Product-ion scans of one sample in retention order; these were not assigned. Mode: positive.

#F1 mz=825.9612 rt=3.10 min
1) [106.050,299]
2) [212.911,277]
3) [245.868,238]
4) [245.892,383]
5) [251.115,387]
6) [311.882,224]
7) [318.117,242]
8) [337.895,330]
9) [341.192,269]
10) [393.159,229]
11) [436.219,242]
12) [469.931,233]
13) [540.202,229]
14) [546.184,282]
15) [552.267,207]
16) [581.948,431]
17) [621.297,216]
18) [633.096,246]
19) [730.472,255]
20) [745.649,238]
21) [822.404,286]
22) [825.960,999]

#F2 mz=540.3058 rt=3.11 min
1) [86.095,70]
2) [120.065,196]
3) [173.131,215]
4) [174.134,113]
5) [198.120,123]
6) [200.140,112]
7) [211.143,110]
8) [215.139,121]
9) [226.124,168]
10) [229.922,106]
11) [241.158,80]
12) [268.926,76]
13) [313.199,85]
14) [322.154,69]
15) [323.131,119]
16) [340.159,193]
17) [357.187,66]
18) [410.254,96]
19) [427.253,999]
20) [428.258,315]
21) [437.207,70]
22) [453.236,110]

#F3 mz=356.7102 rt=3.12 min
1) [84.044,66]
2) [116.077,121]
3) [182.083,54]
4) [202.100,72]
5) [212.159,81]
6) [227.108,103]
7) [229.100,81]
8) [229.153,999]
9) [230.156,58]
10) [240.128,129]
11) [240.151,177]
12) [247.144,97]
13) [275.159,85]
14) [292.107,145]
15) [333.073,109]
16) [336.205,72]
17) [337.210,105]

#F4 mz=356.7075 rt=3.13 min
1) [144.105,191]
2) [153.099,175]
3) [180.062,225]
4) [180.115,158]
5) [195.126,142]
6) [197.095,125]
7) [202.104,121]
8) [216.120,196]
9) [223.118,341]
10) [229.151,999]
11) [230.155,304]
12) [231.047,146]
13) [231.894,129]
14) [240.142,533]
15) [305.170,137]
16) [325.125,216]
17) [325.180,233]
18) [336.220,204]
19) [337.152,179]
20) [337.202,254]
21) [340.318,175]
22) [342.230,154]

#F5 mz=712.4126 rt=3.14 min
1) [200.095,141]
2) [221.056,144]
3) [229.150,172]
4) [234.093,125]
5) [241.123,132]
6) [245.125,157]
7) [249.135,191]
8) [282.055,235]
9) [320.172,128]
10) [321.172,232]
11) [341.940,175]
12) [428.217,169]
13) [439.233,294]
14) [448.176,175]
15) [462.231,147]
16) [501.014,138]
17) [502.265,150]
18) [570.258,138]
19) [595.298,122]
20) [703.257,132]
21) [710.402,147]
22) [712.408,999]

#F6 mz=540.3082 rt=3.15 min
1) [120.069,212]
2) [167.121,157]
3) [173.126,128]
4) [183.144,320]
5) [200.137,376]
6) [201.121,128]
7) [215.137,545]
8) [216.137,121]
9) [226.121,556]
10) [227.112,115]
11) [228.137,126]
12) [308.201,187]
13) [323.134,122]
14) [329.188,121]
15) [340.163,502]
16) [391.195,115]
17) [408.227,128]
18) [422.270,144]
19) [425.249,194]
20) [427.257,999]
21) [428.255,322]
22) [453.250,175]

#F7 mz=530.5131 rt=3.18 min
1) [116.069,103]
2) [127.084,249]
3) [155.065,136]
4) [156.070,101]
5) [173.127,122]
6) [183.147,125]
7) [217.123,134]
8) [229.154,999]
9) [230.157,249]
10) [231.161,110]
11) [248.907,155]
12) [249.099,132]
13) [256.137,113]
14) [284.120,115]
15) [302.157,169]
16) [331.051,96]
17) [369.979,120]
18) [371.207,160]
19) [376.222,195]
20) [377.231,249]
21) [410.189,125]
22) [433.937,108]

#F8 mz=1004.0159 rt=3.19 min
1) [209.125,239]
2) [226.110,165]
3) [236.127,101]
4) [328.134,178]
5) [381.244,158]
6) [392.174,138]
7) [402.139,131]
8) [427.297,296]
9) [475.214,175]
10) [579.236,161]
11) [590.241,131]
12) [596.244,131]
13) [661.260,124]
14) [695.315,111]
15) [759.415,124]
16) [855.337,165]
17) [859.797,121]
18) [944.006,999]
19) [944.990,478]
20) [994.474,205]
21) [1001.492,360]
22) [1002.410,131]

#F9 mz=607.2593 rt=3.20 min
1) [166.057,63]
2) [197.076,58]
3) [230.148,90]
4) [239.047,98]
5) [268.168,53]
6) [297.137,76]
7) [315.143,102]
8) [345.135,57]
9) [383.128,53]
10) [403.160,76]
11) [417.170,133]
12) [418.169,64]
13) [421.712,86]
14) [433.175,95]
15) [467.241,55]
16) [496.194,70]
17) [537.209,64]
18) [554.208,70]
19) [569.245,66]
20) [594.571,55]
21) [604.350,113]
22) [607.256,999]

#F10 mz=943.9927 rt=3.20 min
1) [168.934,73]
2) [216.149,73]
3) [229.145,122]
4) [235.111,67]
5) [427.056,85]
6) [433.956,64]
7) [435.159,64]
8) [453.109,110]
9) [474.225,67]
10) [495.242,71]
11) [510.834,115]
12) [518.236,71]
13) [662.257,89]
14) [678.953,64]
15) [685.340,96]
16) [693.203,73]
17) [717.369,66]
18) [734.241,121]
19) [789.983,75]
20) [890.874,69]
21) [941.366,73]
22) [943.985,999]

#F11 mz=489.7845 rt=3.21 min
1) [86.088,149]
2) [167.083,146]
3) [173.129,757]
4) [183.122,146]
5) [183.154,151]
6) [187.142,123]
7) [200.144,149]
8) [201.113,135]
9) [224.861,130]
10) [229.154,894]
11) [276.709,130]
12) [313.143,130]
13) [323.133,123]
14) [326.210,999]
15) [327.224,256]
16) [328.215,208]
17) [340.163,391]
18) [357.195,162]
19) [408.215,133]
20) [425.254,233]
21) [453.246,315]
22) [488.208,137]

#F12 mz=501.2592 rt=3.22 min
1) [173.128,277]
2) [201.134,102]
3) [213.145,103]
4) [224.138,94]
5) [229.153,149]
6) [229.759,102]
7) [230.114,999]
8) [231.111,225]
9) [234.128,92]
10) [240.171,89]
11) [251.134,105]
12) [252.135,86]
13) [266.104,106]
14) [301.193,112]
15) [326.203,197]
16) [334.127,112]
17) [334.158,134]
18) [334.189,88]
19) [348.184,168]
20) [399.184,123]
21) [437.216,105]
22) [498.486,108]

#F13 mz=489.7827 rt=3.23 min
1) [87.055,69]
2) [115.082,62]
3) [173.132,139]
4) [198.125,124]
5) [201.123,98]
6) [207.117,62]
7) [217.123,72]
8) [226.116,266]
9) [229.153,375]
10) [230.161,174]
11) [326.205,999]
12) [327.191,61]
13) [327.221,73]
14) [340.110,79]
15) [340.160,338]
16) [341.160,93]
17) [366.186,75]
18) [421.293,59]
19) [426.230,70]
20) [437.212,83]
21) [453.203,65]
22) [453.249,94]

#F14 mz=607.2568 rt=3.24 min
1) [166.054,116]
2) [190.115,88]
3) [196.064,206]
4) [211.135,118]
5) [251.149,172]
6) [261.138,137]
7) [263.171,102]
8) [279.156,83]
9) [299.106,83]
10) [314.120,130]
11) [326.208,267]
12) [332.156,160]
13) [378.202,116]
14) [417.164,132]
15) [453.940,83]
16) [459.113,90]
17) [474.187,83]
18) [474.246,118]
19) [569.251,93]
20) [604.329,153]
21) [605.359,123]
22) [607.250,999]

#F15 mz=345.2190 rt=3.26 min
1) [110.073,136]
2) [116.067,147]
3) [133.048,118]
4) [138.068,102]
5) [183.151,97]
6) [206.129,121]
7) [223.157,496]
8) [224.159,34]
9) [229.153,913]
10) [231.128,100]
11) [251.148,999]
12) [252.167,136]
13) [280.133,176]
14) [330.187,105]

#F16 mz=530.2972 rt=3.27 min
1) [175.994,151]
2) [181.098,162]
3) [229.116,202]
4) [229.157,999]
5) [230.150,216]
6) [257.135,400]
7) [290.084,206]
8) [299.924,141]
9) [302.141,328]
10) [321.951,188]
11) [332.200,159]
12) [334.015,123]
13) [368.415,148]
14) [400.212,260]
15) [413.081,245]
16) [426.972,162]
17) [450.707,137]
18) [461.997,184]
19) [486.189,166]
20) [496.193,137]
21) [496.292,119]
22) [512.273,278]

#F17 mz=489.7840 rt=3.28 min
1) [83.007,61]
2) [173.128,331]
3) [201.125,134]
4) [208.856,55]
5) [226.120,127]
6) [227.119,108]
7) [229.152,396]
8) [230.163,179]
9) [243.114,96]
10) [244.113,74]
11) [312.175,57]
12) [326.206,999]
13) [327.212,177]
14) [340.155,191]
15) [342.153,78]
16) [357.174,104]
17) [395.172,67]
18) [412.211,57]
19) [426.242,56]
20) [433.212,59]
21) [453.246,170]
22) [471.255,83]

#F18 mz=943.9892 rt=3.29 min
1) [227.101,64]
2) [245.097,98]
3) [308.155,87]
4) [312.889,84]
5) [340.155,93]
6) [370.265,49]
7) [386.140,62]
8) [420.162,71]
9) [449.123,51]
10) [480.473,62]
11) [485.318,116]
12) [525.728,127]
13) [567.378,71]
14) [568.907,84]
15) [587.291,64]
16) [728.187,65]
17) [817.381,84]
18) [823.992,73]
19) [844.319,65]
20) [851.738,89]
21) [901.976,56]
22) [943.998,999]

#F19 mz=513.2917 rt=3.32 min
1) [86.098,73]
2) [120.085,91]
3) [148.064,75]
4) [171.150,415]
5) [173.133,134]
6) [199.147,286]
7) [209.088,100]
8) [227.101,103]
9) [229.113,73]
10) [233.167,179]
11) [242.142,88]
12) [245.083,118]
13) [245.115,999]
14) [246.115,201]
15) [297.174,84]
16) [341.197,75]
17) [342.185,117]
18) [343.182,114]
19) [411.265,73]
20) [414.223,83]
21) [455.277,235]
22) [456.266,72]

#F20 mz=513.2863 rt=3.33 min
1) [101.069,34]
2) [143.163,31]
3) [171.149,203]
4) [173.127,44]
5) [173.155,50]
6) [195.114,62]
7) [199.143,153]
8) [200.144,56]
9) [217.132,151]
10) [242.152,44]
11) [245.114,999]
12) [246.117,129]
13) [296.181,42]
14) [342.179,143]
15) [344.185,34]
16) [358.214,41]
17) [373.163,40]
18) [389.218,35]
19) [427.271,37]
20) [428.277,31]
21) [455.268,72]
22) [456.263,52]

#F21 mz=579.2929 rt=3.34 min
1) [167.078,132]
2) [169.080,97]
3) [169.098,63]
4) [183.155,123]
5) [185.093,129]
6) [198.144,64]
7) [229.154,999]
8) [230.166,75]
9) [235.087,63]
10) [242.142,93]
11) [256.122,89]
12) [263.140,60]
13) [288.147,64]
14) [311.133,64]
15) [316.152,62]
16) [387.166,79]
17) [413.123,64]
18) [440.245,112]
19) [441.252,105]
20) [469.196,62]
21) [534.090,65]
22) [534.239,112]

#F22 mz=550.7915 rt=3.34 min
1) [115.958,65]
2) [136.076,148]
3) [230.112,999]
4) [231.118,100]
5) [235.147,132]
6) [236.148,64]
7) [240.171,126]
8) [245.108,73]
9) [245.131,124]
10) [252.094,66]
11) [263.142,159]
12) [285.121,65]
13) [337.222,357]
14) [343.198,100]
15) [360.190,107]
16) [365.222,145]
17) [399.197,82]
18) [434.273,65]
19) [436.245,71]
20) [507.286,120]
21) [508.244,117]
22) [549.246,70]

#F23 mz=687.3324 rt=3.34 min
1) [167.079,67]
2) [171.072,48]
3) [207.112,102]
4) [212.104,114]
5) [217.082,231]
6) [218.084,50]
7) [229.155,999]
8) [230.155,129]
9) [288.119,144]
10) [309.147,73]
11) [314.145,57]
12) [332.124,48]
13) [401.194,45]
14) [440.249,441]
15) [441.257,115]
16) [516.202,65]
17) [534.224,169]
18) [553.342,71]
19) [619.266,80]
20) [620.278,59]
21) [647.291,60]
22) [685.370,46]

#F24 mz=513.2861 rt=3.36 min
1) [158.111,66]
2) [164.103,47]
3) [166.084,82]
4) [171.144,352]
5) [195.115,148]
6) [199.138,134]
7) [200.141,48]
8) [217.133,96]
9) [245.111,999]
10) [246.119,137]
11) [249.116,57]
12) [306.152,51]
13) [343.190,85]
14) [358.208,80]
15) [359.206,46]
16) [373.178,69]
17) [440.242,52]
18) [454.211,54]
19) [455.267,113]
20) [465.217,66]
21) [487.279,53]
22) [490.045,47]

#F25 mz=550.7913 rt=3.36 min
1) [116.072,59]
2) [136.082,87]
3) [137.080,48]
4) [183.150,85]
5) [208.152,42]
6) [227.926,45]
7) [230.112,999]
8) [231.112,217]
9) [235.140,176]
10) [240.168,104]
11) [245.123,55]
12) [250.913,62]
13) [252.130,81]
14) [261.123,80]
15) [263.135,129]
16) [337.228,224]
17) [360.182,43]
18) [365.222,134]
19) [399.205,54]
20) [419.738,44]
21) [507.253,94]
22) [512.277,77]

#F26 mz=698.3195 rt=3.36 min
1) [183.132,203]
2) [212.098,165]
3) [217.080,359]
4) [229.152,999]
5) [230.163,304]
6) [265.036,171]
7) [288.122,330]
8) [289.124,240]
9) [292.147,217]
10) [309.147,214]
11) [343.206,177]
12) [349.151,287]
13) [376.119,177]
14) [388.157,168]
15) [397.188,174]
16) [440.261,261]
17) [462.220,368]
18) [554.205,200]
19) [556.256,174]
20) [575.324,191]
21) [576.315,313]
22) [698.320,185]

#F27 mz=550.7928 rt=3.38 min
1) [155.081,116]
2) [166.027,86]
3) [171.078,104]
4) [188.145,102]
5) [197.132,88]
6) [218.139,105]
7) [230.114,999]
8) [235.144,243]
9) [245.124,127]
10) [252.133,97]
11) [263.135,198]
12) [264.148,90]
13) [302.152,97]
14) [331.201,90]
15) [337.224,187]
16) [338.214,88]
17) [365.210,196]
18) [399.200,97]
19) [434.945,107]
20) [453.952,141]
21) [497.276,105]
22) [507.262,132]

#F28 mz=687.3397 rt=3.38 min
1) [183.111,144]
2) [197.130,147]
3) [199.099,202]
4) [212.086,173]
5) [213.100,167]
6) [217.089,159]
7) [229.153,999]
8) [230.155,240]
9) [231.159,459]
10) [256.128,147]
11) [284.120,193]
12) [288.128,286]
13) [347.115,191]
14) [350.109,167]
15) [440.253,687]
16) [441.242,202]
17) [489.176,162]
18) [512.157,202]
19) [534.220,159]
20) [535.217,214]
21) [619.261,225]
22) [629.275,153]

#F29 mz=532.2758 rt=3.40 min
1) [86.093,133]
2) [171.144,234]
3) [186.034,180]
4) [187.110,119]
5) [192.870,209]
6) [203.137,209]
7) [229.153,206]
8) [252.177,177]
9) [302.152,999]
10) [303.143,130]
11) [308.191,177]
12) [330.145,966]
13) [331.156,216]
14) [332.145,188]
15) [345.118,206]
16) [396.134,130]
17) [443.240,534]
18) [494.024,133]
19) [496.225,238]
20) [514.259,328]
21) [515.139,126]
22) [530.298,141]

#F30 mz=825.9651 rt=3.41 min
1) [155.073,119]
2) [175.992,166]
3) [199.107,134]
4) [245.872,117]
5) [261.891,122]
6) [308.119,114]
7) [314.190,107]
8) [320.921,176]
9) [343.036,109]
10) [346.936,117]
11) [375.920,152]
12) [376.888,109]
13) [427.243,132]
14) [433.938,124]
15) [449.871,152]
16) [467.911,117]
17) [469.931,169]
18) [511.937,132]
19) [581.912,214]
20) [673.975,119]
21) [683.235,129]
22) [825.967,999]

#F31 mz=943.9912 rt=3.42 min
1) [172.084,151]
2) [187.068,74]
3) [250.910,83]
4) [252.055,95]
5) [283.151,112]
6) [329.185,97]
7) [346.162,105]
8) [354.212,139]
9) [409.225,108]
10) [413.195,79]
11) [440.253,85]
12) [441.175,105]
13) [577.189,77]
14) [635.346,89]
15) [658.292,74]
16) [666.806,89]
17) [686.551,101]
18) [768.249,93]
19) [777.909,105]
20) [926.436,151]
21) [941.461,132]
22) [944.001,999]

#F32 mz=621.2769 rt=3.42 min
1) [104.050,69]
2) [201.128,72]
3) [204.973,68]
4) [207.963,64]
5) [229.920,84]
6) [247.995,76]
7) [285.948,78]
8) [287.947,91]
9) [289.953,103]
10) [290.928,87]
11) [309.946,89]
12) [311.948,89]
13) [351.945,86]
14) [393.968,132]
15) [413.965,114]
16) [457.981,133]
17) [475.995,214]
18) [508.206,72]
19) [527.181,83]
20) [540.013,246]
21) [550.290,83]
22) [621.269,999]

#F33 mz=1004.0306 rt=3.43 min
1) [236.959,102]
2) [332.098,173]
3) [348.172,81]
4) [365.930,171]
5) [372.855,97]
6) [384.832,83]
7) [457.021,141]
8) [457.294,106]
9) [460.428,120]
10) [567.898,97]
11) [677.301,97]
12) [677.988,92]
13) [699.344,78]
14) [792.674,90]
15) [852.428,196]
16) [863.375,90]
17) [888.415,81]
18) [921.994,118]
19) [939.707,90]
20) [943.973,999]
21) [944.972,111]
22) [1001.397,178]

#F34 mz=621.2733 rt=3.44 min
1) [227.915,78]
2) [228.905,132]
3) [237.115,86]
4) [244.923,80]
5) [252.928,94]
6) [254.918,77]
7) [268.995,105]
8) [288.929,100]
9) [308.931,84]
10) [327.965,74]
11) [352.941,83]
12) [371.962,78]
13) [393.986,146]
14) [413.983,117]
15) [477.989,67]
16) [494.015,68]
17) [539.993,122]
18) [541.010,80]
19) [556.197,73]
20) [558.020,72]
21) [558.985,68]
22) [621.272,999]

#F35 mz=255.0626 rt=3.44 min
1) [157.119,131]
2) [165.066,125]
3) [199.078,52]
4) [255.060,999]

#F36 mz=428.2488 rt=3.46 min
1) [90.988,68]
2) [169.130,292]
3) [199.110,239]
4) [199.149,122]
5) [237.867,148]
6) [263.122,137]
7) [280.167,369]
8) [297.169,167]
9) [297.200,122]
10) [297.690,304]
11) [298.179,144]
12) [300.839,76]
13) [313.161,125]
14) [315.205,194]
15) [353.222,110]
16) [354.871,205]
17) [360.191,999]
18) [394.255,95]
19) [395.272,224]
20) [397.234,365]
21) [398.246,46]
22) [420.218,213]

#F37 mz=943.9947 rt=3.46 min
1) [133.978,90]
2) [136.074,90]
3) [213.125,76]
4) [283.137,110]
5) [293.194,61]
6) [339.186,68]
7) [359.171,61]
8) [378.185,110]
9) [527.292,76]
10) [571.274,61]
11) [614.004,65]
12) [639.725,63]
13) [646.229,61]
14) [656.346,78]
15) [673.318,85]
16) [684.360,151]
17) [698.001,61]
18) [716.999,82]
19) [816.444,73]
20) [823.043,63]
21) [928.425,61]
22) [943.990,999]

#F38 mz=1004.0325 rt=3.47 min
1) [183.928,111]
2) [229.907,116]
3) [285.876,106]
4) [312.976,225]
5) [323.175,142]
6) [326.280,132]
7) [330.181,134]
8) [339.134,116]
9) [375.916,114]
10) [380.145,119]
11) [412.097,101]
12) [461.207,119]
13) [462.862,121]
14) [631.018,103]
15) [684.214,103]
16) [780.276,145]
17) [783.128,119]
18) [943.993,999]
19) [944.457,111]
20) [944.902,103]
21) [944.991,276]
22) [946.032,121]

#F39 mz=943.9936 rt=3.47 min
1) [181.024,97]
2) [213.128,76]
3) [264.130,87]
4) [292.181,66]
5) [307.111,87]
6) [366.178,83]
7) [391.156,114]
8) [396.100,66]
9) [414.005,99]
10) [486.755,73]
11) [509.221,67]
12) [550.977,71]
13) [652.264,71]
14) [661.000,109]
15) [665.292,74]
16) [718.434,85]
17) [733.917,85]
18) [800.340,97]
19) [841.762,97]
20) [873.423,83]
21) [909.549,95]
22) [943.991,999]

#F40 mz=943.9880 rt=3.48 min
1) [191.091,124]
2) [213.130,114]
3) [256.077,96]
4) [339.093,147]
5) [365.206,164]
6) [406.794,121]
7) [431.906,96]
8) [466.274,106]
9) [480.942,116]
10) [482.487,162]
11) [512.213,121]
12) [520.306,121]
13) [521.049,134]
14) [527.085,121]
15) [527.268,126]
16) [638.368,96]
17) [667.935,114]
18) [680.353,96]
19) [730.893,154]
20) [765.277,111]
21) [882.878,101]
22) [943.991,999]

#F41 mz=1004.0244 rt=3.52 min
1) [197.873,241]
2) [279.221,164]
3) [285.925,245]
4) [378.101,276]
5) [387.191,138]
6) [399.886,155]
7) [456.111,198]
8) [502.250,177]
9) [504.228,220]
10) [510.489,237]
11) [565.141,233]
12) [574.331,142]
13) [588.300,159]
14) [597.373,177]
15) [663.341,151]
16) [789.996,190]
17) [905.022,194]
18) [921.998,443]
19) [942.367,215]
20) [943.988,999]
21) [944.965,185]
22) [945.041,211]

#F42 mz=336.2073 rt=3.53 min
1) [86.093,398]
2) [120.078,629]
3) [126.051,176]
4) [132.100,624]
5) [167.117,94]
6) [169.131,145]
7) [171.151,999]
8) [172.151,196]
9) [179.114,163]
10) [195.107,242]
11) [196.115,150]
12) [197.131,102]
13) [199.139,492]
14) [217.130,166]
15) [268.206,102]
16) [279.171,94]
17) [290.062,97]
18) [294.175,201]
19) [299.195,122]
20) [314.184,206]
21) [315.194,112]
22) [332.138,186]

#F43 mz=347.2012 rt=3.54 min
1) [170.081,109]
2) [171.060,157]
3) [171.147,999]
4) [172.153,146]
5) [199.146,178]
6) [200.138,135]
7) [201.148,100]
8) [234.110,122]
9) [235.096,124]
10) [236.296,37]
11) [267.109,118]
12) [280.166,72]
13) [319.935,98]
14) [323.931,81]
15) [334.178,120]
16) [336.162,78]

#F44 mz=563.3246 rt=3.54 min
1) [118.087,545]
2) [171.149,335]
3) [172.154,107]
4) [183.113,105]
5) [195.113,155]
6) [199.104,265]
7) [199.146,411]
8) [217.133,242]
9) [227.102,355]
10) [229.120,211]
11) [230.125,101]
12) [245.127,245]
13) [247.123,167]
14) [326.173,89]
15) [342.177,564]
16) [344.182,999]
17) [345.188,176]
18) [427.269,153]
19) [454.224,125]
20) [455.272,403]
21) [472.298,164]
22) [486.268,143]

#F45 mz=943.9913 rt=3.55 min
1) [213.122,89]
2) [244.096,89]
3) [247.928,114]
4) [292.111,91]
5) [312.134,54]
6) [334.219,101]
7) [360.203,61]
8) [374.169,61]
9) [441.993,73]
10) [526.260,54]
11) [569.809,59]
12) [638.335,58]
13) [648.371,58]
14) [671.420,83]
15) [702.345,58]
16) [715.400,59]
17) [758.323,94]
18) [789.972,63]
19) [861.290,71]
20) [926.908,61]
21) [942.464,71]
22) [943.983,999]

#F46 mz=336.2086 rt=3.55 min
1) [86.098,294]
2) [93.069,103]
3) [120.081,655]
4) [132.101,999]
5) [167.122,105]
6) [169.135,204]
7) [170.137,118]
8) [171.146,625]
9) [172.150,129]
10) [195.116,342]
11) [196.099,107]
12) [196.115,163]
13) [197.128,135]
14) [199.143,393]
15) [200.147,127]
16) [212.136,140]
17) [217.130,327]
18) [279.165,258]
19) [294.173,112]
20) [296.203,449]
21) [314.190,170]
22) [315.149,112]

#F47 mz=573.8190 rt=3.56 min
1) [171.151,435]
2) [172.149,253]
3) [199.146,999]
4) [200.148,220]
5) [201.147,244]
6) [261.904,253]
7) [293.167,225]
8) [301.153,354]
9) [326.079,234]
10) [336.905,239]
11) [344.186,693]
12) [355.148,268]
13) [358.188,287]
14) [366.164,229]
15) [398.233,291]
16) [427.275,315]
17) [458.234,268]
18) [474.742,344]
19) [480.278,234]
20) [490.293,229]
21) [494.252,363]
22) [501.102,258]

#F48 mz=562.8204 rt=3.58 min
1) [171.147,547]
2) [198.169,283]
3) [199.147,378]
4) [200.146,283]
5) [207.098,398]
6) [209.089,492]
7) [217.130,273]
8) [228.100,577]
9) [245.121,626]
10) [246.107,353]
11) [263.175,313]
12) [296.191,263]
13) [314.185,388]
14) [322.185,418]
15) [326.175,467]
16) [342.195,422]
17) [344.184,999]
18) [345.183,969]
19) [455.263,343]
20) [463.765,273]
21) [472.303,631]
22) [551.277,298]

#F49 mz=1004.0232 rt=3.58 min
1) [82.921,120]
2) [164.926,181]
3) [302.896,157]
4) [349.094,120]
5) [391.195,132]
6) [459.262,117]
7) [516.890,111]
8) [574.826,114]
9) [657.981,120]
10) [658.640,154]
11) [659.560,148]
12) [677.967,120]
13) [707.250,114]
14) [715.351,215]
15) [785.310,132]
16) [922.014,160]
17) [943.852,126]
18) [943.994,999]
19) [945.003,347]
20) [946.008,114]
21) [985.820,111]
22) [1002.395,145]

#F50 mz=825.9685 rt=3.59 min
1) [159.096,140]
2) [215.135,93]
3) [225.925,105]
4) [229.154,125]
5) [242.112,99]
6) [245.889,119]
7) [251.947,103]
8) [274.913,127]
9) [321.937,111]
10) [357.909,133]
11) [360.898,89]
12) [433.958,135]
13) [475.999,89]
14) [491.168,117]
15) [573.240,97]
16) [581.909,89]
17) [693.947,257]
18) [702.300,109]
19) [735.043,107]
20) [766.300,109]
21) [770.008,93]
22) [825.970,999]

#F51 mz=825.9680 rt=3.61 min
1) [228.914,92]
2) [236.948,109]
3) [245.899,243]
4) [263.902,114]
5) [264.892,109]
6) [319.936,151]
7) [340.160,119]
8) [368.178,158]
9) [371.976,109]
10) [436.921,90]
11) [449.913,100]
12) [453.250,100]
13) [488.904,102]
14) [543.954,143]
15) [565.257,109]
16) [581.922,87]
17) [648.821,131]
18) [711.940,117]
19) [747.978,97]
20) [806.458,97]
21) [809.494,100]
22) [825.959,999]

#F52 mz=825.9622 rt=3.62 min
1) [225.942,90]
2) [227.153,66]
3) [233.095,62]
4) [243.898,71]
5) [263.907,78]
6) [266.123,74]
7) [307.907,61]
8) [313.205,82]
9) [337.901,110]
10) [386.927,62]
11) [410.199,64]
12) [441.925,75]
13) [453.949,62]
14) [469.917,80]
15) [490.196,59]
16) [495.054,66]
17) [507.239,64]
18) [542.151,62]
19) [545.185,73]
20) [581.960,74]
21) [621.743,60]
22) [825.964,999]

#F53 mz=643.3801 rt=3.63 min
1) [167.091,222]
2) [183.150,318]
3) [211.139,448]
4) [213.122,150]
5) [230.116,164]
6) [242.106,195]
7) [245.129,150]
8) [247.116,171]
9) [284.140,257]
10) [330.053,133]
11) [339.218,168]
12) [342.247,366]
13) [372.197,192]
14) [376.214,130]
15) [376.235,168]
16) [406.193,144]
17) [408.226,133]
18) [468.245,130]
19) [473.280,154]
20) [540.877,133]
21) [546.042,147]
22) [643.383,999]

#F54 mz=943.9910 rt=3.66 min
1) [217.136,103]
2) [247.939,157]
3) [263.141,135]
4) [271.142,185]
5) [286.136,100]
6) [321.187,122]
7) [372.222,144]
8) [382.256,122]
9) [393.123,75]
10) [469.159,72]
11) [470.172,85]
12) [547.273,81]
13) [550.282,75]
14) [559.936,119]
15) [576.227,69]
16) [658.013,110]
17) [747.687,135]
18) [796.340,219]
19) [801.520,166]
20) [860.442,113]
21) [901.991,88]
22) [943.990,999]

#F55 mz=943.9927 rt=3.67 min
1) [197.040,62]
2) [200.133,74]
3) [217.134,80]
4) [230.126,96]
5) [235.102,72]
6) [310.869,64]
7) [321.942,105]
8) [328.782,115]
9) [330.952,96]
10) [339.942,74]
11) [539.847,62]
12) [545.953,62]
13) [555.369,60]
14) [563.953,59]
15) [728.922,131]
16) [759.324,78]
17) [762.325,117]
18) [789.954,55]
19) [827.699,121]
20) [829.001,59]
21) [887.351,62]
22) [943.989,999]

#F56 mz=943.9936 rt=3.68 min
1) [294.165,69]
2) [324.127,62]
3) [336.943,79]
4) [358.223,94]
5) [376.189,110]
6) [431.953,129]
7) [439.316,101]
8) [489.903,69]
9) [517.241,79]
10) [549.268,77]
11) [608.243,80]
12) [639.969,99]
13) [642.887,80]
14) [656.642,138]
15) [668.687,60]
16) [705.282,52]
17) [780.407,82]
18) [789.347,129]
19) [827.000,94]
20) [901.997,92]
21) [923.006,92]
22) [943.991,999]

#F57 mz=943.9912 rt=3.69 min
1) [211.142,83]
2) [258.151,65]
3) [299.868,60]
4) [309.019,82]
5) [337.099,46]
6) [363.862,79]
7) [368.454,92]
8) [437.204,79]
9) [476.788,52]
10) [489.497,78]
11) [511.147,46]
12) [535.017,58]
13) [545.756,180]
14) [548.781,53]
15) [551.246,50]
16) [576.061,85]
17) [658.964,47]
18) [769.963,50]
19) [881.980,47]
20) [901.500,72]
21) [922.000,111]
22) [943.994,999]

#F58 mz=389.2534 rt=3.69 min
1) [107.967,379]
2) [116.071,878]
3) [148.980,827]
4) [188.147,655]
5) [262.103,999]
6) [279.161,396]
7) [295.072,947]
8) [307.128,620]
9) [341.898,327]
10) [387.240,775]

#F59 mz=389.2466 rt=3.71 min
1) [217.113,999]
2) [226.119,803]

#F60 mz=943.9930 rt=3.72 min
1) [183.151,72]
2) [213.120,57]
3) [229.067,108]
4) [244.121,34]
5) [351.205,85]
6) [376.214,61]
7) [453.886,62]
8) [461.199,68]
9) [520.902,61]
10) [585.342,61]
11) [642.902,59]
12) [785.302,114]
13) [789.997,93]
14) [827.398,61]
15) [841.162,44]
16) [853.905,28]
17) [856.650,38]
18) [858.914,44]
19) [941.471,93]
20) [943.990,999]

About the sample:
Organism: Staphylococcus aureus
Acquired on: maXis
Extract: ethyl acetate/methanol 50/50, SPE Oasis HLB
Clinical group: atopic dermatitis
Material: bacterial isolate extract
Study: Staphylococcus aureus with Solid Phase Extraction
